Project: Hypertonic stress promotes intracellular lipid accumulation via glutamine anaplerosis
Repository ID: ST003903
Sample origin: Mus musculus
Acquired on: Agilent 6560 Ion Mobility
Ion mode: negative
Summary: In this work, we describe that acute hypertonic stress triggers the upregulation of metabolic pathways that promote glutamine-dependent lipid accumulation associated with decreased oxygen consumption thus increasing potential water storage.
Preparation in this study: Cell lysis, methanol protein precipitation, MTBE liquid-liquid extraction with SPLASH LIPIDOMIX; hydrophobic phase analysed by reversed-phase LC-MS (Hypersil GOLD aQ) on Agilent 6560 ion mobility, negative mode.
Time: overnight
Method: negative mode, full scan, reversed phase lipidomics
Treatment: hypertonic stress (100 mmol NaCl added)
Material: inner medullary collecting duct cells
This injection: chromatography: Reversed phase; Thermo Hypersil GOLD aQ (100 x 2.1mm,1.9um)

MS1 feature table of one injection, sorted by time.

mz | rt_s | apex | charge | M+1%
327.003 | 1365 | 8.5e3 | - | -
317.160 | 1367 | 9.3e3 | - | -
187.097 | 1368 | 8.2e3 | - | -
878.514 | 1368 | 8.0e3 | - | -
315.144 | 1369 | 8.0e3 | - | -
403.197 | 1369 | 7.7e3 | - | -
842.591 | 1370 | 2.4e4 | 1 | 55
870.622 | 1370 | 1.5e4 | 1 | 64
774.548 | 1370 | 1.0e4 | 1 | 45
317.001 | 1370 | 8.9e3 | - | -
838.559 | 1370 | 8.0e3 | - | -
840.575 | 1371 | 8.9e3 | 1 | 57
365.016 | 1371 | 8.6e3 | - | -
345.155 | 1371 | 8.5e3 | - | -
802.560 | 1372 | 1.8e4 | 1 | 45
814.559 | 1372 | 1.7e4 | 1 | 55
667.513 | 1372 | 1.2e4 | - | -
100.933 | 1372 | 1.0e4 | - | -
245.002 | 1372 | 8.4e3 | - | -
266.988 | 1372 | 7.9e3 | - | -
257.103 | 1372 | 7.8e3 | - | -
245.103 | 1374 | 8.8e3 | - | -
259.118 | 1375 | 1.8e4 | - | -
215.092 | 1375 | 1.7e4 | - | -
317.006 | 1375 | 8.7e3 | - | -
289.129 | 1375 | 7.9e3 | - | -
273.097 | 1376 | 8.6e3 | - | -
201.077 | 1379 | 7.8e3 | - | -
231.087 | 1380 | 2.5e4 | - | -
145.050 | 1380 | 1.5e4 | - | -
506.333 | 1386 | 1.0e4 | 1 | 29
146.965 | 1388 | 1.3e4 | - | -
597.529 | 1388 | 1.1e4 | - | -
184.950 | 1406 | 1.0e4 | - | -
136.983 | 1407 | 1.4e4 | - | -
210.949 | 1410 | 8.9e3 | - | -
206.972 | 1415 | 1.6e4 | - | -
187.097 | 1637 | 8.0e3 | 1 | 16
180.988 | 1641 | 1.4e4 | - | -
421.186 | 1672 | 2.1e4 | 1 | 33
